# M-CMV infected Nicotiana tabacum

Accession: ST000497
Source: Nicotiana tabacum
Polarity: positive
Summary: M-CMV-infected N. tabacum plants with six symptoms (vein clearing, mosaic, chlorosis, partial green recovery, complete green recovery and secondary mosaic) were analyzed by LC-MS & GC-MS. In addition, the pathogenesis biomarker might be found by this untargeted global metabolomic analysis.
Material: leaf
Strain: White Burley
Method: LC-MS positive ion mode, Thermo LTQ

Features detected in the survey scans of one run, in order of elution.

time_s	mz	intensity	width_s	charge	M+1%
288	860.9	2.6e4	4	-	-
288	421.4	2.2e4	3	-	-
288	971.9	1.8e4	2	-	-
289	691.7	2.6e4	4	1	65
289	92.2	2.2e4	14	-	-
289	874.6	2.2e4	1	1	76
289	822.2	2.0e4	3	-	-
289	878.8	1.8e4	3	-	-
289	873.5	1.7e4	2	-	-
289	340.3	2.9e4	5	-	-
289	984.8	2.1e4	3	-	-
289	321.3	1.7e4	4	-	-
289	862.2	1.5e4	2	-	-
289	718.6	1.9e4	2	-	-
290	672.7	6.5e4	3	-	-
290	293.2	6.1e4	2	1	28
290	406.5	5.2e4	2	-	-
290	384.4	4.2e4	2	-	-
290	220.1	3.7e4	2	-	-
290	373.3	3.5e4	2	-	-
290	701.4	3.1e4	2	-	-
290	385.5	2.5e4	3	-	-
290	710.3	2.2e4	1	-	-
290	418.3	2.0e4	3	-	-
290	322.2	1.8e4	2	-	-
290	527.5	1.7e4	5	-	-
290	383.2	1.6e4	3	-	-
290	713.3	1.5e4	2	-	-
290	925.1	1.4e4	4	-	-
290	994.0	1.4e4	6	-	-
290	315.3	7.2e4	2	1	28
290	272.3	4.5e4	2	-	-
290	897.6	2.2e4	4	-	-
290	941.0	2.1e4	4	-	-
290	665.4	1.6e4	2	-	-
290	382.1	1.4e4	2	-	-
290	214.3	7.3e4	2	-	-
290	505.5	2.4e4	2	-	-
290	419.4	2.2e4	3	-	-
290	241.2	1.9e4	3	-	-
